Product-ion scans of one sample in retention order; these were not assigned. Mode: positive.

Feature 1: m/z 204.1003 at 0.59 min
    204.0991,10000
    194.1134,991
    186.0568,630
    184.9699,571
    179.9894,841
    175.0799,571
    163.1071,1292
    159.0883,841
    158.9645,1442
    139.0279,991
    134.0593,1201
    132.0104,630
    125.0813,480
    122.0818,1141

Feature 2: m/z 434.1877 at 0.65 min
    432.1457,9232
    422.0428,3693
    417.0980,5384
    405.8937,3538
    379.4100,4001
    359.1278,3538
    354.1119,3385
    342.8694,4461
    310.0516,5076
    306.1306,3538
    296.9193,3845
    284.1105,3845
    270.1043,4616
    257.2039,3693
    257.1098,3845
    183.1086,3693
    179.0677,5076
    164.9928,3538
    161.0708,4001
    140.0662,10000
    139.0887,5692
    126.0301,4461

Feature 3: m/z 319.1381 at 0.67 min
    319.1397,10000
    317.1441,806
    317.1158,903
    295.0070,968
    290.0916,1000
    272.0799,774
    271.1652,871
    271.0313,968
    258.1137,968
    257.2073,968
    232.0048,968
    229.1888,839
    224.0618,1032
    209.9022,1032
    205.9462,1032
    202.9612,871
    184.0935,742
    166.0870,806
    140.0691,903
    121.0647,936
    86.0971,1097
    84.0791,774

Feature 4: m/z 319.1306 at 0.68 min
    319.1354,10000
    317.1464,793
    307.0865,762
    301.1422,889
    275.0521,1301
    274.0439,635
    268.9728,793
    257.1505,1206
    238.0760,857
    233.0590,603
    219.1305,1079
    214.1686,1270
    213.1570,1428
    207.0084,920
    201.0370,1111
    194.9312,984
    190.0852,667
    140.0809,889
    138.0548,730
    134.1005,698
    128.0695,635
    82.0637,635

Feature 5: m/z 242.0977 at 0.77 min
    242.1005,10000
    231.0170,1067
    227.0576,967
    224.0905,1033
    215.1433,833
    207.0309,600
    197.0800,634
    195.1042,567
    187.0694,800
    182.0811,833
    176.0561,700
    174.0073,700
    151.0371,800
    118.0815,767
    116.9676,567
    112.0509,800

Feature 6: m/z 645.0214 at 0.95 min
    645.0179,10000
    641.5057,4116
    627.8765,3724
    596.3157,5684
    548.2511,5488
    547.4442,6468
    525.0261,3528
    515.0858,5880
    477.0298,4116
    459.9812,4508
    453.3083,4312
    439.9584,4116
    438.0970,4116
    431.0028,3920
    411.9281,4508
    396.0964,4508
    369.2834,3920
    364.0688,4704
    329.0454,4900
    189.0412,5880
    91.0524,8036

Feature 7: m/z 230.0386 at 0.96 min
    230.0399,10000
    211.1086,3364
    211.0580,1819
    201.9709,2364
    196.1195,3638
    183.1124,1636
    182.9066,3091
    181.9595,2726
    173.0813,2181
    167.0688,2000
    147.1112,2455
    85.0302,2819

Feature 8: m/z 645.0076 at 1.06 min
    641.4964,10000
    635.0003,3158
    622.0291,4736
    603.0242,3158
    598.1016,3158
    540.2244,4036
    501.0056,2808
    455.8351,4912
    448.0435,3333
    438.1188,2983
    379.0799,3861
    329.9886,2983
    314.7032,4564
    309.9500,3509
    265.0475,3685
    244.9349,2983
    228.8184,4212
    149.9466,3333

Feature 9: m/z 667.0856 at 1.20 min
    648.8682,862
    636.4568,639
    623.0391,2491
    622.0302,10000
    581.0494,543
    558.0176,575
    540.9815,639
    518.2569,862
    465.0146,639
    445.1199,862
    424.9521,735
    408.9622,607
    393.9411,543
    382.0802,991
    368.0607,671
    351.9537,639
    336.9532,799
    308.8654,671
    288.8535,1022
    241.9450,927
    206.9652,543
    183.9536,799

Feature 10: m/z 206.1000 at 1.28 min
    189.0708,980
    188.0695,10000
    186.9389,367
    177.0557,408
    160.0745,490
    159.9675,347
    159.0930,1735
    147.0656,1102
    146.0593,3674
    144.0807,2347
    140.9273,776
    130.0653,367
    128.0583,571
    127.0540,408
    125.9877,408
    119.0670,510
    118.0664,1122

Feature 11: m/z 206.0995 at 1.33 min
    190.0732,387
    189.0781,661
    188.2374,210
    188.0689,10000
    171.0618,290
    170.0599,612
    159.0926,908
    146.0586,1639
    144.0799,720
    143.0710,226
    132.0798,344
    118.0626,757
    109.1025,215
    81.0716,226

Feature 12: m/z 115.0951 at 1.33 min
    115.0938,10000
    92.9528,4365

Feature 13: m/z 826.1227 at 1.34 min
    668.8773,931
    639.1073,525
    634.8840,573
    623.0268,3533
    622.0339,10000
    608.0612,573
    602.0317,1050
    599.0350,716
    540.0115,525
    514.4464,764
    477.9921,1384
    460.5150,573
    416.7789,692
    373.9788,836
    332.9420,549
    312.9588,525
    217.0291,716
    207.0899,573
    206.0966,1360
    188.0731,1217
    185.8279,931
    118.0716,978

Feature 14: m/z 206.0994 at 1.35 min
    189.0747,895
    188.0703,10000
    187.8682,215
    186.9595,276
    170.0576,472
    160.0762,343
    159.0877,626
    156.0706,202
    146.0590,4341
    144.0794,1011
    143.0736,1018
    132.0790,552
    130.0654,300
    118.0651,442
    117.0646,319

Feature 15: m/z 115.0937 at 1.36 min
    115.0951,5000
    108.9546,3400
    96.0788,4200
    92.9455,3800
    90.9425,10000
    79.0536,6800

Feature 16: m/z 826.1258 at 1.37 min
    636.4099,706
    623.0385,900
    622.0250,10000
    603.6657,706
    603.2162,900
    545.2822,657
    477.9789,608
    393.9686,779
    331.9522,803
    292.9236,730
    291.9624,706
    247.9325,584
    246.9299,1022
    212.9133,681
    209.0229,608
    207.1052,949
    206.1086,1046
    205.0972,7031
    188.0682,2457
    188.0266,1144
    146.0562,803
    134.9257,900

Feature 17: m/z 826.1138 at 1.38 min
    739.4527,493
    729.1445,730
    707.0052,730
    651.3649,493
    624.0574,803
    623.0326,1588
    622.0281,10000
    621.8771,584
    618.8494,493
    590.9110,693
    575.8947,620
    540.0046,1150
    495.9804,511
    453.0348,475
    393.3845,511
    349.9618,547
    309.9554,547
    207.1013,602
    205.0956,3066
    188.0693,2190
    164.0719,511
    146.0560,1058

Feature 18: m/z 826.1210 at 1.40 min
    795.7341,364
    750.0307,364
    650.0404,351
    644.0023,545
    624.0431,493
    623.0300,1013
    622.0283,10000
    602.0229,481
    601.0115,454
    577.0628,351
    540.0118,688
    439.9749,364
    413.9724,390
    308.9456,403
    285.9466,416
    247.9286,377
    244.9258,338
    216.9998,428
    205.0946,3584
    188.0682,1624
    146.0656,364
    107.9582,468

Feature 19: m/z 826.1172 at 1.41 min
    725.0858,292
    642.9117,292
    623.0367,2517
    622.0289,10000
    621.7355,328
    580.3347,304
    563.0594,462
    561.0491,316
    476.9986,328
    372.8915,304
    289.9788,341
    288.9275,292
    248.9708,280
    207.0984,316
    206.1023,851
    205.0967,2676
    205.0601,328
    205.0217,341
    189.0692,462
    188.0750,1156
    161.9529,341
    144.0762,389

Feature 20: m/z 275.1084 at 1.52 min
    275.1081,10000
    259.1111,547
    258.0860,864
    243.9380,547
    235.1693,663
    232.0903,461
    231.0827,547
    219.0340,720
    210.9757,922
    200.9426,490
    174.0891,547
    168.0886,519
    130.1188,634
    96.0868,692
    84.0837,692

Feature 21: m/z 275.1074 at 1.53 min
    275.1070,10000
    250.9402,678
    235.9397,829
    231.0872,628
    190.0874,578
    180.9530,880
    165.1073,1080
    158.0065,553
    155.0599,477
    140.9169,603
    112.0748,829

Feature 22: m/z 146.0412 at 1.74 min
    146.0383,10000
    136.9509,2717
    135.0444,3787
    126.0413,6895
    126.0171,2524
    121.9634,3010
    120.9795,1844
    120.0234,3398
    116.9990,2233
    114.9694,1748
    91.9347,3301

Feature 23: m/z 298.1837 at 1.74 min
    296.1381,2197
    295.0790,2087
    292.0116,2416
    290.8123,1758
    281.1234,2087
    281.0899,2087
    274.9407,3846
    264.0513,3296
    259.9979,2527
    256.9879,2416
    253.1270,6813
    244.9159,3187
    207.1234,10000
    165.0930,2087
    164.0923,9007
    162.0775,2307
    154.0317,2856
    136.0635,3187
    133.0829,2416
    102.9711,2967
    89.0607,3515

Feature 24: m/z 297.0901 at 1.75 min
    297.0910,10000
    272.8739,542
    253.1195,938
    242.0454,479
    235.1168,1395
    209.0505,583
    207.0440,458
    206.0452,542
    199.1389,458
    198.0359,604
    192.0766,687
    180.9793,458
    179.0733,687
    165.0930,646
    164.0927,2771
    159.0207,458
    143.0846,479
    136.0648,458
    121.0875,646
    119.0350,646
    117.0117,833
    84.9624,625

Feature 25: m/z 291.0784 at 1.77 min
    291.0784,5747
    289.0893,10000
    283.9190,544
    274.1602,459
    267.0439,510
    265.0950,714
    251.0878,952
    247.0895,952
    237.1066,595
    231.0812,816
    226.9668,544
    222.9971,493
    219.1331,527
    216.0599,459
    203.0569,578
    195.0551,442
    192.0083,527
    191.0732,510
    157.0544,561
    151.0282,442
    150.0470,476
    140.0632,442

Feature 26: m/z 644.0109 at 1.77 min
    644.0126,10000
    642.1528,705
    642.0089,790
    641.0074,1068
    622.0421,491
    604.0306,555
    602.0156,2478
    541.9238,555
    521.9850,491
    521.8694,555
    516.0136,641
    512.8347,513
    477.8210,769
    431.1342,577
    423.3173,513
    408.0734,555
    389.9942,620
    315.0556,620
    306.8708,513
    240.0824,534
    138.0541,620
    101.0537,534

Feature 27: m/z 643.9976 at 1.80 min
    642.0240,2940
    641.0142,10000
    613.6641,7353
    597.9695,3677
    580.1900,2940
    576.1846,3087
    551.1897,3234
    526.0715,3677
    516.9630,2940
    497.8545,2647
    492.0517,2794
    489.1458,3823
    475.9834,3234
    463.0311,2647
    456.1501,6468
    438.1325,2940
    407.0468,3677
    380.4236,4410
    336.1662,4264
    320.9575,2940
    242.9291,4264
    228.0214,2794

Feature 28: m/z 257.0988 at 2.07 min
    257.0995,10000
    253.9370,603
    252.0126,603
    251.0257,2864
    243.0088,653
    241.0185,829
    237.1911,880
    236.0687,628
    233.0116,1759
    224.0739,1306
    216.9974,678
    216.9364,754
    196.1347,804
    180.0557,1105
    176.0632,678
    160.0424,854
    140.0686,854
    131.0994,1005
    101.0610,754
    93.0687,804
    92.0791,829
    81.0325,628

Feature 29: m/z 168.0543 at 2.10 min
    168.0552,10000
    162.0067,1216
    148.0564,844
    144.0919,695
    143.9926,720
    139.0507,1489
    126.9533,645
    126.0426,1489
    126.0067,1042
    125.9810,1489
    116.9966,794
    107.0850,844
    102.9676,794
    91.0221,918
    85.9467,447
    84.9596,1564
    84.9463,794

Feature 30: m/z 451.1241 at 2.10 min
    451.1197,10000
    449.0863,862
    448.2196,657
    435.5006,801
    431.1161,986
    422.1240,637
    403.0614,555
    402.0447,534
    377.1086,575
    373.1151,555
    359.0950,637
    332.1750,739
    331.0168,493
    313.8588,575
    308.0825,718
    291.9789,718
    267.1045,677
    236.0433,780
    223.0695,698
    189.0415,842
    181.0221,513
    138.0563,555

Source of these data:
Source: Homo sapiens
Acquired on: maXis
Study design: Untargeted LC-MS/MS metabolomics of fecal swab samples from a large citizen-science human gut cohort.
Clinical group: unhealthy (not otherwise specified)
Extract: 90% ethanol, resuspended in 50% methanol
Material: feces
Study: AmericanGut3K dataset
